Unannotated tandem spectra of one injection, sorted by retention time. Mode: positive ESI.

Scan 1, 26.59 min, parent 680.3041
M/Z | INTENSITY
--- | ---
83.049 | 63
97.075 | 18
105.068 | 10
111.088 | 36
119.086 | 18
157.097 | 11
309.159 | 14
320.151 | 16
321.164 | 14
322.159 | 10
333.161 | 16
335.176 | 25
336.146 | 10
351.168 | 18
361.153 | 37
363.168 | 17
377.154 | 10
379.170 | 61
380.170 | 28
381.180 | 49
382.175 | 12
389.152 | 18
407.164 | 100
408.165 | 28
425.178 | 19
435.152 | 20
439.187 | 30
453.188 | 14

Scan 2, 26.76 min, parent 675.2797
M/Z | INTENSITY
--- | ---
55.055 | 52
83.049 | 100
105.069 | 39
119.084 | 52
131.083 | 39
167.083 | 28
213.087 | 29
223.073 | 58
225.089 | 47
239.070 | 54
321.143 | 30
331.142 | 30
345.150 | 34
347.144 | 35
348.149 | 34
349.148 | 28
359.140 | 29
361.148 | 30
363.170 | 50
365.157 | 29
373.153 | 56
376.151 | 30
377.141 | 31
391.166 | 67
401.152 | 29
409.174 | 39
419.162 | 52
437.173 | 60

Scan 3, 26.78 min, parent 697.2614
M/Z | INTENSITY
--- | ---
97.073 | 1
111.090 | 1
397.136 | 1
439.156 | 1
499.179 | 2
500.181 | 1
501.199 | 1
527.193 | 1
545.175 | 1
563.175 | 1
593.244 | 1
697.260 | 100

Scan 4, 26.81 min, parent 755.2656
M/Z | INTENSITY
--- | ---
97.074 | 5
111.097 | 2
133.081 | 2
229.109 | 2
389.157 | 2
397.260 | 3
435.151 | 3
453.158 | 3
481.144 | 100
481.333 | 4
481.448 | 3
482.151 | 20
482.280 | 3
482.327 | 2
483.149 | 6
527.192 | 3
528.195 | 2
541.266 | 2
559.350 | 3
721.311 | 3
753.374 | 3
755.263 | 72

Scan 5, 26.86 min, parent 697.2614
M/Z | INTENSITY
--- | ---
111.091 | 2
125.105 | 1
365.169 | 1
369.154 | 1
379.120 | 1
397.148 | 2
409.138 | 1
411.162 | 2
419.164 | 1
439.154 | 1
439.207 | 1
465.194 | 1
471.175 | 1
499.183 | 3
500.180 | 1
517.190 | 1
519.204 | 1
534.235 | 1
565.257 | 2
566.255 | 1
593.248 | 4
594.252 | 2
609.242 | 1
637.235 | 2
638.238 | 1
669.266 | 2
670.271 | 2
697.258 | 100

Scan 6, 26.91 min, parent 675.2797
M/Z | INTENSITY
--- | ---
55.055 | 26
83.049 | 84
105.068 | 23
119.083 | 33
223.074 | 38
225.092 | 34
239.071 | 34
241.080 | 22
271.098 | 27
345.154 | 21
347.155 | 21
363.165 | 43
365.157 | 19
373.158 | 36
375.166 | 29
377.147 | 24
386.126 | 20
391.167 | 70
392.168 | 43
393.166 | 23
401.153 | 23
409.180 | 51
419.162 | 79
420.171 | 30
437.171 | 100
438.182 | 26
447.158 | 44
465.161 | 48

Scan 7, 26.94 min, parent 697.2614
M/Z | INTENSITY
--- | ---
97.074 | 1
111.089 | 4
137.105 | 1
397.137 | 2
397.177 | 1
409.132 | 1
411.163 | 1
439.147 | 1
441.182 | 1
449.130 | 1
457.169 | 1
459.171 | 3
469.214 | 1
471.176 | 1
483.190 | 1
485.171 | 1
499.170 | 6
500.166 | 1
501.155 | 2
501.225 | 1
517.189 | 1
533.173 | 1
545.203 | 1
563.189 | 1
564.197 | 1
593.244 | 1
663.230 | 1
697.258 | 100

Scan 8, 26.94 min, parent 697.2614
M/Z | INTENSITY
--- | ---
83.049 | 2
97.073 | 3
111.088 | 4
381.145 | 2
391.143 | 2
397.143 | 3
409.163 | 2
411.152 | 2
419.128 | 2
421.172 | 2
423.164 | 2
425.158 | 2
437.149 | 2
442.177 | 1
445.160 | 2
455.140 | 2
457.160 | 2
471.172 | 3
485.163 | 2
491.188 | 2
499.166 | 5
501.171 | 2
519.213 | 2
565.249 | 3
593.252 | 2
609.252 | 2
637.228 | 4
697.259 | 100

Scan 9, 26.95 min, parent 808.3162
M/Z | INTENSITY
--- | ---
99.040 | 10
111.091 | 22
116.102 | 13
201.153 | 9
225.088 | 100
226.090 | 19
230.828 | 10
243.102 | 45
262.089 | 10
275.126 | 12
439.189 | 10
440.184 | 12
449.172 | 10
457.206 | 13
467.187 | 63
468.187 | 22
485.193 | 12
499.155 | 28
517.164 | 37
518.173 | 12
699.229 | 10
713.253 | 10
741.252 | 62
742.245 | 20
759.260 | 86
760.271 | 26
761.274 | 17
808.311 | 64

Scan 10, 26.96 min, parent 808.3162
M/Z | INTENSITY
--- | ---
99.043 | 21
111.085 | 8
163.109 | 7
169.087 | 6
183.077 | 6
197.091 | 6
215.103 | 7
223.070 | 12
225.089 | 100
225.194 | 7
226.094 | 24
227.104 | 11
229.053 | 8
241.087 | 12
243.101 | 28
411.188 | 6
439.193 | 6
440.209 | 6
449.167 | 6
457.211 | 7
467.185 | 12
468.177 | 7
499.161 | 11
500.165 | 15
543.408 | 6
741.249 | 15
759.268 | 7
808.311 | 7

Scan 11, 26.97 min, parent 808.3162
M/Z | INTENSITY
--- | ---
95.046 | 4
99.042 | 23
111.093 | 8
119.086 | 4
129.049 | 4
165.132 | 4
183.077 | 7
185.090 | 4
197.094 | 14
223.073 | 6
225.090 | 100
225.213 | 4
226.095 | 11
227.099 | 8
239.099 | 4
241.078 | 7
243.094 | 11
244.105 | 4
248.107 | 4
259.110 | 4
289.194 | 5
331.129 | 4
439.180 | 8
449.170 | 5
457.206 | 4
467.186 | 9
469.203 | 4
699.264 | 4

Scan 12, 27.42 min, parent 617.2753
M/Z | INTENSITY
--- | ---
55.054 | 68
83.048 | 91
97.080 | 39
107.085 | 38
111.089 | 100
119.085 | 83
280.118 | 47
281.128 | 48
293.127 | 58
306.129 | 36
307.141 | 56
309.154 | 37
317.133 | 41
319.143 | 57
321.156 | 86
332.147 | 38
333.148 | 50
334.149 | 39
347.159 | 47
349.173 | 66
350.162 | 49
351.153 | 36
361.159 | 42
365.174 | 36
367.167 | 53
393.181 | 66
411.193 | 37
421.170 | 39

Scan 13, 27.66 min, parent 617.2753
M/Z | INTENSITY
--- | ---
55.054 | 22
83.049 | 64
105.069 | 31
119.083 | 27
319.141 | 24
321.156 | 35
339.162 | 19
347.168 | 35
349.173 | 42
350.168 | 24
351.159 | 21
360.147 | 26
361.156 | 22
365.184 | 45
367.170 | 48
368.173 | 22
375.173 | 50
376.176 | 20
377.185 | 24
379.168 | 27
393.181 | 100
394.186 | 33
395.195 | 19
403.166 | 27
411.191 | 63
413.175 | 28
421.178 | 72
439.188 | 66

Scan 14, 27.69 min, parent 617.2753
M/Z | INTENSITY
--- | ---
55.055 | 49
83.050 | 95
105.069 | 66
119.084 | 57
295.145 | 69
318.139 | 42
319.144 | 66
321.158 | 78
332.153 | 53
333.154 | 65
334.153 | 60
335.156 | 44
345.134 | 50
347.165 | 78
348.176 | 43
349.173 | 82
350.168 | 43
360.144 | 43
363.152 | 49
365.176 | 55
367.169 | 73
368.170 | 43
375.167 | 67
378.158 | 52
379.158 | 44
393.183 | 100
411.188 | 50
421.175 | 62

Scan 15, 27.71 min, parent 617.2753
M/Z | INTENSITY
--- | ---
55.056 | 29
83.049 | 76
111.090 | 30
119.083 | 23
309.160 | 20
319.143 | 36
321.154 | 23
333.160 | 20
347.165 | 27
349.180 | 26
350.170 | 18
351.160 | 19
365.178 | 38
367.169 | 53
369.174 | 18
375.175 | 30
379.171 | 18
383.198 | 21
393.179 | 100
394.188 | 42
403.169 | 38
406.157 | 21
407.160 | 21
411.192 | 60
412.192 | 21
421.175 | 51
422.183 | 19
439.190 | 65

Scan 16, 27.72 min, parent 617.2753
M/Z | INTENSITY
--- | ---
55.054 | 68
83.049 | 96
97.076 | 37
105.070 | 68
111.090 | 43
119.084 | 51
295.145 | 36
306.133 | 39
319.145 | 52
321.152 | 51
322.167 | 41
323.155 | 43
333.156 | 61
335.155 | 44
345.127 | 37
347.158 | 64
349.167 | 61
350.169 | 51
351.144 | 41
360.151 | 37
363.146 | 37
365.184 | 41
367.168 | 67
375.174 | 44
377.180 | 35
378.157 | 37
393.185 | 100
421.177 | 37

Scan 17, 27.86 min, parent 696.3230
M/Z | INTENSITY
--- | ---
377.147 | 20
405.145 | 59
406.149 | 19
411.190 | 19
421.171 | 14
433.137 | 70
434.146 | 20
437.166 | 14
439.185 | 100
440.187 | 29
441.203 | 12
451.156 | 69
452.164 | 22
453.185 | 16
469.197 | 14
471.208 | 12
479.183 | 17
481.193 | 13
497.198 | 29
498.192 | 18
499.207 | 49
500.209 | 19
525.189 | 32
543.227 | 20
597.250 | 14
643.281 | 22
661.294 | 62
662.302 | 32

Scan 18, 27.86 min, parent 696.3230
M/Z | INTENSITY
--- | ---
83.050 | 18
349.152 | 13
361.155 | 24
362.158 | 10
377.156 | 23
378.156 | 11
379.137 | 10
383.200 | 14
389.151 | 9
393.182 | 13
405.145 | 47
406.150 | 11
407.181 | 10
409.184 | 12
411.192 | 25
412.196 | 9
421.177 | 19
433.144 | 19
434.150 | 8
437.163 | 17
439.187 | 100
440.187 | 38
441.196 | 10
451.158 | 18
453.195 | 14
481.203 | 8
499.205 | 12
525.190 | 8

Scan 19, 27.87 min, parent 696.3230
M/Z | INTENSITY
--- | ---
83.049 | 52
119.082 | 18
318.140 | 18
321.141 | 17
329.116 | 20
333.164 | 33
334.159 | 18
335.164 | 17
349.155 | 36
359.136 | 16
361.156 | 62
362.159 | 30
365.165 | 17
377.151 | 43
379.143 | 23
383.192 | 21
389.146 | 24
393.178 | 33
405.143 | 51
406.149 | 20
409.182 | 24
411.191 | 48
421.173 | 20
433.142 | 21
439.190 | 100
440.191 | 29
441.198 | 17
451.182 | 16

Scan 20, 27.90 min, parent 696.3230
M/Z | INTENSITY
--- | ---
83.049 | 17
361.155 | 14
377.153 | 17
405.148 | 73
406.147 | 19
411.192 | 18
421.176 | 14
433.144 | 62
434.147 | 22
437.177 | 16
439.189 | 100
440.189 | 25
451.155 | 76
452.163 | 22
453.173 | 17
479.183 | 22
481.191 | 14
497.193 | 27
498.193 | 14
499.209 | 69
500.210 | 19
525.186 | 41
526.194 | 14
543.233 | 19
615.256 | 13
643.284 | 23
661.297 | 83
662.300 | 25

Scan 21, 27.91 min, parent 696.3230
M/Z | INTENSITY
--- | ---
83.049 | 22
333.160 | 11
349.155 | 16
361.159 | 24
377.156 | 26
378.153 | 10
379.154 | 17
381.176 | 10
383.200 | 11
389.148 | 13
393.186 | 18
405.146 | 70
406.151 | 17
407.177 | 14
411.188 | 29
421.174 | 18
423.160 | 10
433.141 | 34
437.169 | 19
439.186 | 100
440.192 | 33
441.202 | 19
451.162 | 23
453.192 | 12
471.204 | 10
497.195 | 11
499.208 | 19
525.196 | 11

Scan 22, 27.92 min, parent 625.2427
M/Z | INTENSITY
--- | ---
55.054 | 8
83.048 | 15
97.074 | 8
111.089 | 18
335.168 | 8
345.154 | 7
360.130 | 6
363.166 | 12
365.163 | 6
373.155 | 11
389.150 | 24
391.163 | 25
392.168 | 10
403.162 | 7
407.158 | 6
409.172 | 10
419.161 | 54
420.165 | 18
421.182 | 11
435.157 | 26
436.156 | 11
437.173 | 31
438.181 | 8
447.157 | 45
448.164 | 15
465.167 | 100
466.173 | 33
467.177 | 8

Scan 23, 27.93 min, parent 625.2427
M/Z | INTENSITY
--- | ---
55.056 | 66
83.049 | 74
111.091 | 92
143.084 | 57
215.072 | 42
317.132 | 52
318.132 | 45
319.143 | 53
320.152 | 41
330.139 | 44
331.145 | 46
333.142 | 40
334.151 | 37
335.171 | 47
347.146 | 56
348.152 | 70
349.138 | 54
361.145 | 51
362.139 | 37
363.157 | 58
373.160 | 39
375.141 | 53
376.139 | 70
389.143 | 72
391.163 | 100
404.140 | 39
419.164 | 92
437.174 | 45

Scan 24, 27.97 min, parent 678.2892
M/Z | INTENSITY
--- | ---
55.055 | 21
83.048 | 100
111.090 | 26
319.137 | 20
333.152 | 21
347.172 | 24
361.156 | 26
363.170 | 33
373.153 | 27
375.175 | 32
376.168 | 22
377.147 | 33
391.159 | 71
392.169 | 22
393.183 | 24
401.148 | 30
403.162 | 22
404.141 | 23
405.150 | 32
409.178 | 28
410.180 | 19
419.161 | 90
420.165 | 18
437.172 | 53
438.174 | 26
447.158 | 44
465.167 | 77
466.168 | 22

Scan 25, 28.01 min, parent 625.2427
M/Z | INTENSITY
--- | ---
83.048 | 25
97.075 | 10
111.090 | 17
125.106 | 6
215.068 | 9
319.142 | 6
363.168 | 15
375.160 | 9
389.149 | 19
390.156 | 9
391.161 | 20
392.165 | 7
393.174 | 8
403.160 | 7
409.175 | 9
417.147 | 7
419.161 | 54
420.163 | 25
421.169 | 9
429.149 | 7
435.155 | 28
436.161 | 7
437.173 | 38
438.179 | 13
447.156 | 43
448.163 | 14
465.167 | 100
466.166 | 31

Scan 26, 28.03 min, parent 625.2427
M/Z | INTENSITY
--- | ---
55.054 | 87
83.050 | 85
97.075 | 63
105.068 | 45
111.091 | 100
318.133 | 51
319.143 | 40
320.147 | 70
321.141 | 42
331.140 | 48
333.143 | 66
334.142 | 40
335.156 | 60
345.161 | 40
347.154 | 48
348.148 | 86
358.135 | 41
359.137 | 58
360.143 | 43
361.139 | 60
363.168 | 75
373.148 | 41
376.148 | 43
377.147 | 63
389.145 | 53
391.163 | 94
419.162 | 70
437.167 | 46

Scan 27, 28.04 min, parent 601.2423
M/Z | INTENSITY
--- | ---
55.055 | 15
83.049 | 50
93.068 | 37
97.071 | 16
301.126 | 14
314.126 | 19
315.120 | 12
321.164 | 16
327.140 | 14
329.150 | 100
330.156 | 16
347.173 | 14
349.153 | 14
363.152 | 13
365.153 | 16
377.147 | 15
381.172 | 16
391.144 | 25
393.170 | 15
395.136 | 22
409.167 | 36
410.157 | 20
419.163 | 23
437.172 | 34
447.212 | 38
448.213 | 15
455.181 | 41
456.182 | 12

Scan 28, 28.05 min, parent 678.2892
M/Z | INTENSITY
--- | ---
83.049 | 48
111.089 | 17
375.178 | 10
377.150 | 12
391.158 | 28
393.165 | 16
401.157 | 14
403.162 | 14
405.142 | 16
409.172 | 18
419.161 | 40
420.168 | 19
435.157 | 23
437.173 | 63
438.169 | 25
447.158 | 54
448.158 | 23
451.157 | 11
453.180 | 11
455.179 | 15
465.168 | 100
466.170 | 44
483.174 | 39
525.188 | 21
545.227 | 10
565.226 | 10
643.251 | 14
661.257 | 13

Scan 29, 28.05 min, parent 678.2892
M/Z | INTENSITY
--- | ---
83.051 | 100
97.076 | 19
111.094 | 27
329.149 | 17
333.147 | 18
335.156 | 19
345.156 | 20
347.166 | 22
349.147 | 16
360.148 | 22
363.173 | 27
373.156 | 24
374.146 | 17
375.168 | 34
377.145 | 29
389.139 | 17
391.167 | 32
392.161 | 27
401.153 | 31
405.144 | 29
409.169 | 24
419.157 | 57
420.166 | 26
437.166 | 51
447.157 | 25
448.154 | 20
465.175 | 42
466.163 | 27

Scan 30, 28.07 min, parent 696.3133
M/Z | INTENSITY
--- | ---
97.073 | 22
111.090 | 28
333.164 | 12
349.160 | 10
361.158 | 10
377.139 | 11
387.136 | 12
405.150 | 55
405.240 | 9
406.157 | 23
407.150 | 11
411.143 | 10
433.140 | 61
434.142 | 12
439.191 | 29
440.196 | 10
451.150 | 100
452.165 | 16
453.176 | 12
467.140 | 10
479.188 | 14
499.197 | 25
500.177 | 9
507.189 | 13
525.187 | 38
526.193 | 14
625.243 | 12
661.300 | 23

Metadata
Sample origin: Sarcandra hainanensis
MS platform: 6520B Q-TOF LC/MS
Preparation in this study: Plant extract analysed by UPLC-MS/MS on an Agilent 6520B Q-TOF in positive mode, with separate acquisitions for precursor ranges 200-400, 400-600 and 600-1000.
Material: plant extract
Data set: UPLC-MS/MS data of Sarcandra hainanensis extract
